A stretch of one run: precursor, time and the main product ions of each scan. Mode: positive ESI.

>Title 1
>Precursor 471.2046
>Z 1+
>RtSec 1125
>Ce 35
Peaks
173.0125 [3]
204.9671 [3]
226.9723 [11]
241.0254 [4]
249.0461 [15]
259.0856 [13]
261.9799 [4]
263.0323 [46]
267.0472 [9]
277.3199 [8]
280.8945 [7]
283.2804 [4]
293.0683 [10]
295.2162 [28]
297.1573 [3]
322.9247 [4]
333.0107 [4]
335.3459 [4]
337.0551 [5]
339.0918 [45]
340.8232 [17]
344.6777 [5]
351.1274 [2]
364.9893 [5]
367.0895 [4]
369.1341 [6]
381.0261 [4]
388.9989 [5]
393.2775 [3]
399.3408 [5]
407.1747 [4]
425.1136 [100]
434.3846 [3]
437.4295 [3]
438.7000 [5]
451.0508 [9]

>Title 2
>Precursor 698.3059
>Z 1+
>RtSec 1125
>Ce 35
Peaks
460.1610 [45]
583.0646 [13]
590.1851 [73]
652.1089 [42]
678.9655 [100]

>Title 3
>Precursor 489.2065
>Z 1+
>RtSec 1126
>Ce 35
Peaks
149.1117 [100]
174.9554 [22]
221.7784 [6]
223.2016 [6]
311.0027 [16]
328.9210 [8]
347.1480 [17]
359.0120 [30]
365.0664 [4]
399.3365 [12]
402.1949 [8]
424.7250 [20]
442.2802 [10]
443.1073 [7]
471.0604 [19]

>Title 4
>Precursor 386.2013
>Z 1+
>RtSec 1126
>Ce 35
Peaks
114.9606 [10]
161.1719 [5]
162.9648 [9]
178.0534 [5]
187.1362 [15]
205.2298 [13]
206.2362 [22]
208.8589 [17]
259.1365 [24]
281.7125 [27]
288.9663 [7]
294.1798 [6]
295.1792 [100]
296.0936 [16]
297.8505 [6]
305.1222 [17]
307.3830 [20]
314.2669 [21]
324.2869 [58]
339.9731 [12]
340.7786 [27]
342.1856 [7]
355.9010 [9]
358.0505 [8]
366.1870 [28]
366.9336 [4]
367.9854 [78]
370.9593 [12]

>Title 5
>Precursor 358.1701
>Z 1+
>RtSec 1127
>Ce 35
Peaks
114.9882 [7]
150.0311 [3]
162.9613 [2]
178.8388 [4]
208.9847 [9]
226.0116 [3]
241.1348 [2]
258.2434 [16]
258.8969 [23]
276.8284 [2]
294.2085 [11]
294.9089 [100]
339.6931 [7]
340.7759 [48]

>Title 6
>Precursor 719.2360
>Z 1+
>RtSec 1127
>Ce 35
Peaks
365.0435 [19]
379.1984 [80]
395.4095 [19]
421.3055 [24]
427.4329 [42]
481.1872 [20]
537.5248 [32]
543.3512 [40]
589.3426 [44]
701.1517 [100]

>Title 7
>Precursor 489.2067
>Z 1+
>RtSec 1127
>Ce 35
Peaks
149.1474 [100]
315.1251 [6]
349.2125 [8]
359.2453 [8]
365.0610 [6]
397.4401 [11]
398.8997 [33]
401.2196 [21]
424.4856 [12]
442.9308 [20]
453.1746 [16]
461.2256 [9]
470.7802 [7]
471.5678 [8]

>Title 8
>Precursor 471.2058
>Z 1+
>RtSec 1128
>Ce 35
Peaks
145.0318 [3]
190.0132 [6]
205.1204 [3]
209.0503 [19]
223.0327 [9]
243.0803 [5]
259.2362 [10]
262.9647 [39]
267.2955 [69]
270.1778 [9]
277.1313 [3]
293.1351 [14]
294.9339 [45]
297.2233 [5]
301.1394 [12]
335.2903 [12]
337.2041 [6]
338.9792 [70]
341.2943 [8]
347.1457 [5]
351.3500 [18]
352.9406 [4]
355.2129 [7]
375.1853 [4]
381.1977 [13]
382.6721 [27]
385.2770 [28]
425.0617 [100]
427.3005 [9]
447.1704 [6]
452.8582 [18]
453.5067 [21]
455.2024 [10]

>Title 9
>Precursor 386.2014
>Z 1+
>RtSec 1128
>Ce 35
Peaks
134.0444 [6]
152.8308 [5]
177.9309 [7]
178.8957 [8]
182.7983 [5]
208.9007 [17]
223.0270 [4]
228.9719 [9]
241.2242 [24]
258.9248 [89]
263.0999 [9]
281.1827 [33]
295.3423 [86]
297.2558 [14]
324.9061 [38]
330.0981 [15]
340.2014 [52]
340.8771 [100]
345.2422 [22]
365.9981 [41]
368.2264 [33]
370.9395 [4]
377.1408 [39]

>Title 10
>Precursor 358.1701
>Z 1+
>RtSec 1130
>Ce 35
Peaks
115.0136 [6]
132.9730 [2]
150.0458 [2]
162.9865 [3]
208.8869 [14]
225.9827 [3]
258.0280 [6]
258.8265 [34]
294.9041 [100]
339.3791 [4]
340.2045 [9]
340.8487 [40]

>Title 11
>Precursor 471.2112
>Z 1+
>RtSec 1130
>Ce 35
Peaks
182.9734 [6]
205.1417 [8]
227.1196 [5]
245.1311 [12]
258.9566 [64]
263.0557 [24]
266.8793 [53]
271.0854 [5]
277.0825 [15]
286.8104 [10]
289.2618 [10]
293.1351 [33]
295.2010 [14]
301.3694 [31]
319.1597 [10]
320.9973 [6]
322.9471 [7]
333.1724 [23]
337.1658 [7]
338.8814 [47]
350.8339 [20]
354.3656 [10]
357.1418 [7]
361.0393 [6]
367.1606 [29]
379.1497 [5]
380.9392 [8]
387.2513 [18]
397.1034 [11]
407.1060 [22]
412.0399 [7]
425.1518 [100]
435.2812 [21]
439.2019 [16]
443.5405 [16]
453.2471 [47]

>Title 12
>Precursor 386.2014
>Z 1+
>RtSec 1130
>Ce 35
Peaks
115.0203 [17]
133.1442 [6]
152.9645 [10]
175.0107 [4]
178.9483 [11]
195.1974 [3]
199.2215 [6]
206.0709 [6]
214.2622 [7]
222.7797 [16]
237.0588 [9]
241.1357 [6]
253.9940 [9]
259.3054 [5]
272.1066 [14]
276.9554 [9]
294.9102 [100]
296.0133 [3]
298.1088 [9]
305.2256 [22]
314.1630 [16]
319.8136 [13]
325.2615 [11]
340.3332 [57]
341.8284 [21]
355.8188 [3]
366.1811 [9]
368.2161 [45]
369.0774 [26]
371.0251 [7]

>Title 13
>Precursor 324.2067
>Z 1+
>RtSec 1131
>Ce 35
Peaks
212.1491 [4]
268.1707 [100]

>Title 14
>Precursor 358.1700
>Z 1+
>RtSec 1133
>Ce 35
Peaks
114.9624 [7]
208.1838 [2]
208.8988 [9]
226.1667 [3]
240.9579 [3]
258.0792 [8]
258.9503 [29]
293.7577 [5]
294.9492 [100]
339.8064 [13]
340.8659 [48]

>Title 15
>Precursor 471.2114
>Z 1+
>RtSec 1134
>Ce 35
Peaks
219.0467 [11]
231.2361 [35]
248.9278 [26]
253.1792 [5]
258.7612 [37]
262.9259 [86]
267.1778 [30]
269.1723 [9]
276.7377 [14]
290.7773 [48]
295.1697 [48]
296.9532 [16]
300.9845 [8]
306.9372 [5]
315.3577 [7]
323.2552 [33]
335.2509 [14]
337.1979 [5]
339.0518 [65]
340.2120 [18]
341.1407 [72]
360.9126 [29]
366.7000 [32]
367.3668 [12]
378.3425 [15]
379.0900 [25]
395.4001 [13]
407.4059 [5]
412.4425 [22]
416.4094 [10]
417.5097 [46]
425.0229 [100]
427.2041 [17]
430.3374 [13]
434.8084 [26]
453.1305 [44]

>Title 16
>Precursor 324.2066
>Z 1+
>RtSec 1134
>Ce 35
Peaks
212.1545 [3]
268.2102 [100]

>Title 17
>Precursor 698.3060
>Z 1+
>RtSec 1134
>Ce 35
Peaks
257.2169 [2]
360.9194 [22]
486.7449 [3]
530.5434 [100]
531.2191 [8]
535.5063 [10]
624.9340 [9]

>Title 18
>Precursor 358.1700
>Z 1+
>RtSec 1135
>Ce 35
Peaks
114.9549 [8]
127.0403 [6]
132.9893 [4]
145.0412 [3]
150.9032 [3]
180.1995 [3]
181.0177 [3]
190.0371 [6]
198.1303 [7]
208.9507 [12]
210.0619 [9]
226.7497 [4]
227.8951 [4]
240.9507 [2]
248.2310 [3]
250.1052 [5]
256.2241 [11]
257.9597 [9]
258.8770 [36]
259.8881 [22]
270.1042 [3]
271.1803 [31]
272.1398 [10]
289.0532 [10]
294.1317 [100]
294.9644 [98]
295.9670 [72]
296.9525 [12]
307.2681 [4]
316.2141 [20]
325.0876 [66]
337.3808 [17]
339.6605 [15]
340.7923 [66]
341.7683 [60]
342.8242 [69]

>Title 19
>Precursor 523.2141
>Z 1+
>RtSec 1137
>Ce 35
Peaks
164.9827 [15]
183.0092 [100]
315.1730 [2]

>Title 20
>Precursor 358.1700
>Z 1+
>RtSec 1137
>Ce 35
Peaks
114.8942 [11]
151.0526 [2]
163.0513 [3]
208.8446 [15]
227.0176 [3]
241.0042 [3]
258.0070 [6]
258.8312 [41]
259.8516 [4]
295.0399 [100]
296.0332 [12]
338.8931 [2]
339.7248 [7]
340.6996 [66]
341.9006 [6]

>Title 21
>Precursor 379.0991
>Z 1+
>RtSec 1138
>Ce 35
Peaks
130.9413 [3]
198.7672 [10]
202.8669 [6]
216.9262 [3]
245.0533 [5]
246.1157 [4]
247.1890 [100]
254.9254 [3]
257.9501 [3]
261.8781 [7]
264.9321 [14]
272.2739 [4]
272.9554 [3]
276.0167 [8]
288.9424 [8]
295.3400 [4]
299.3640 [13]
307.0009 [4]
313.1638 [4]
316.3652 [7]
316.9835 [2]
319.0710 [27]
321.1219 [6]
330.1481 [7]
333.1591 [13]
337.4180 [5]
343.3914 [17]
349.1259 [4]
352.3154 [3]
361.1570 [88]

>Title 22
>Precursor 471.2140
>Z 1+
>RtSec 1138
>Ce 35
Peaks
154.9687 [8]
173.1185 [7]
189.1302 [2]
204.9953 [5]
218.0748 [3]
241.0322 [3]
245.1311 [8]
249.2313 [10]
259.0110 [23]
262.1479 [29]
262.9903 [54]
267.3226 [49]
276.9839 [11]
295.2304 [34]
301.1115 [10]
321.2411 [23]
322.8025 [11]
335.2912 [6]
337.2944 [15]
338.1382 [3]
339.0215 [80]
340.3128 [10]
341.2010 [13]
342.0078 [2]
378.0048 [3]
379.0116 [26]
385.0504 [13]
423.2356 [6]
424.3593 [14]
425.1242 [100]
427.0584 [4]
430.1104 [8]
435.2054 [21]
441.0789 [4]
452.7498 [18]
453.4852 [5]

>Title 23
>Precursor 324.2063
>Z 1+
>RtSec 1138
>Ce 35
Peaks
212.0894 [4]
268.1628 [100]

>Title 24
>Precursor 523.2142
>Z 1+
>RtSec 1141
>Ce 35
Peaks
165.0389 [17]
183.0196 [100]
315.1484 [3]

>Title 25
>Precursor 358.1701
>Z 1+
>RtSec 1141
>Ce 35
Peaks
114.9913 [10]
151.0595 [4]
163.0605 [4]
178.9412 [4]
208.7903 [14]
227.0978 [2]
257.7316 [3]
258.7653 [45]
259.8867 [4]
294.3008 [25]
294.9968 [100]
296.0278 [15]
339.2171 [2]
339.9848 [6]
340.7413 [67]
341.8423 [5]

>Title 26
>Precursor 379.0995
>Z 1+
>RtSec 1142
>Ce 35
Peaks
145.0339 [3]
148.9848 [4]
163.1944 [2]
200.8034 [5]
237.0563 [2]
244.9862 [2]
247.1350 [100]
265.2166 [14]
280.0246 [3]
289.1618 [8]
291.1655 [6]
293.0069 [6]
295.2998 [9]
296.7084 [8]
307.0242 [3]
311.2746 [7]
312.9142 [3]
314.3281 [7]
315.1603 [5]
317.3261 [5]
319.0154 [9]
320.8253 [9]
331.0424 [12]
333.0547 [18]
333.7753 [5]
341.1525 [4]
343.1156 [8]
349.1156 [3]
360.1250 [10]
361.1488 [20]

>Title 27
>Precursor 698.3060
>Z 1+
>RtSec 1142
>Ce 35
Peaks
360.1746 [84]
406.2619 [17]
425.8810 [38]
530.0392 [100]
567.4551 [19]
568.1808 [30]
620.0882 [37]
655.3489 [20]

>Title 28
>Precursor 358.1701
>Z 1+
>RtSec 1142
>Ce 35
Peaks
114.9627 [9]
127.0830 [3]
132.9834 [5]
144.9359 [5]
162.9726 [8]
179.9705 [5]
197.9488 [5]
208.8538 [16]
209.9991 [5]
211.8787 [4]
227.2879 [9]
227.9633 [8]
250.2507 [7]
256.2073 [9]
258.3111 [12]
258.9317 [27]
259.9172 [26]
270.0906 [5]
271.2020 [30]
272.1220 [17]
276.9282 [9]
286.1693 [7]
288.9788 [22]
294.1779 [99]
294.9294 [89]
296.0063 [100]
297.0189 [18]
314.0195 [5]
316.1566 [19]
325.1019 [67]
337.2688 [16]
339.1732 [4]
340.2958 [11]
340.9097 [59]
341.8463 [85]
342.9538 [79]

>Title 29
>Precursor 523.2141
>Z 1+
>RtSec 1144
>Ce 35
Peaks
165.0044 [16]
183.0731 [100]
314.9200 [3]

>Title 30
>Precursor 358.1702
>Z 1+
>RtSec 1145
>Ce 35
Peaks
114.9658 [9]
132.9440 [2]
150.9152 [3]
162.8794 [3]
178.9950 [3]
208.8768 [14]
241.0233 [3]
258.0928 [13]
258.8672 [40]
259.9098 [3]
295.0319 [100]
296.0373 [12]
339.0914 [3]
340.0369 [14]
340.7624 [58]
341.9805 [6]

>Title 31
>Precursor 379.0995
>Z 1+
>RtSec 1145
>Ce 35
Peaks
132.9849 [4]
144.9579 [8]
148.8171 [3]
201.0696 [4]
202.9532 [4]
217.2754 [2]
225.2744 [2]
231.0296 [3]
245.1355 [4]
247.2103 [100]
250.8059 [4]
259.2906 [3]
281.1035 [3]
289.1799 [5]
294.9766 [3]
314.3625 [9]
317.2786 [2]
319.2024 [3]
320.9819 [5]
323.2495 [4]
331.0548 [7]
333.2133 [17]
335.1562 [20]
336.4186 [3]
338.0425 [4]
341.8117 [10]
343.1458 [22]
348.9926 [3]
360.8015 [36]
364.2634 [3]

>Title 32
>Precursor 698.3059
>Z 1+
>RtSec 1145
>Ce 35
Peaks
295.0079 [26]
491.1017 [63]
563.3450 [87]
567.0746 [42]
594.4454 [100]
603.1187 [40]
617.8863 [70]
681.2455 [68]

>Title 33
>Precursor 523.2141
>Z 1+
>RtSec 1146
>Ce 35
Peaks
165.0763 [18]
166.0701 [5]
182.9922 [100]
184.0966 [62]
316.2630 [8]
346.1417 [2]
353.0878 [9]
354.4359 [3]
364.2767 [5]
391.9813 [9]
394.0719 [9]
419.3053 [3]
505.9820 [3]

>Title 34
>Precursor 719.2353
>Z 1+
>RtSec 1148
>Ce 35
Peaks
263.0434 [18]
379.1379 [78]
381.1417 [17]
482.9133 [81]
495.4866 [43]
527.1873 [18]
587.3297 [34]
614.3487 [100]

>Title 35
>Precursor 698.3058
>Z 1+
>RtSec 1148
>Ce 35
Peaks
313.2180 [100]
475.1522 [27]
564.1267 [36]
566.6877 [29]
590.0381 [92]
622.3055 [14]
635.5615 [27]
678.6401 [21]

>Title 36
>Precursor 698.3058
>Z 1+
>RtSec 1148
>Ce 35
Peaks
475.2880 [24]
524.8576 [39]
540.7870 [76]
567.4564 [88]
583.4794 [100]
681.4468 [46]

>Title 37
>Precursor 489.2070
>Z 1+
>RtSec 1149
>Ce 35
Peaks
149.0387 [100]
308.8976 [30]
327.1951 [10]
338.9427 [10]
359.2542 [11]
385.0294 [36]
398.9753 [11]
401.2036 [20]
425.2202 [19]
428.9951 [10]
430.0453 [17]
468.7734 [28]
471.0769 [11]

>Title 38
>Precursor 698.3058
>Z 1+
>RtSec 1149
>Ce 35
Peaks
360.2164 [61]
375.7713 [8]
378.9714 [7]
435.3293 [22]
520.7942 [22]
530.2823 [100]
609.9908 [10]
640.7397 [8]
657.9468 [14]

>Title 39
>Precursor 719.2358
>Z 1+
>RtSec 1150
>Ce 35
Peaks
300.8936 [28]
365.0701 [40]
379.1321 [56]
395.0511 [34]
541.3585 [25]
570.5944 [27]
585.1749 [19]
587.2958 [40]
589.0367 [67]
677.8309 [30]
683.2762 [100]

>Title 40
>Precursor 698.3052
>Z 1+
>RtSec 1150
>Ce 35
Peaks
504.7018 [14]
536.0738 [12]
567.9510 [23]
594.5391 [59]
599.8176 [100]
624.1745 [21]
628.2468 [22]
652.1585 [60]
679.9567 [26]

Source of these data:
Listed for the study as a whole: Petroselinum crispum, blank sample
Mass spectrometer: LTQ-FT (Thermo Fisher Scientific)
Run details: tissue: root; cultivar: Paramount; treatment: cultivation shelf grown, 15N labeled
Study: LC-MS analysis of parsley
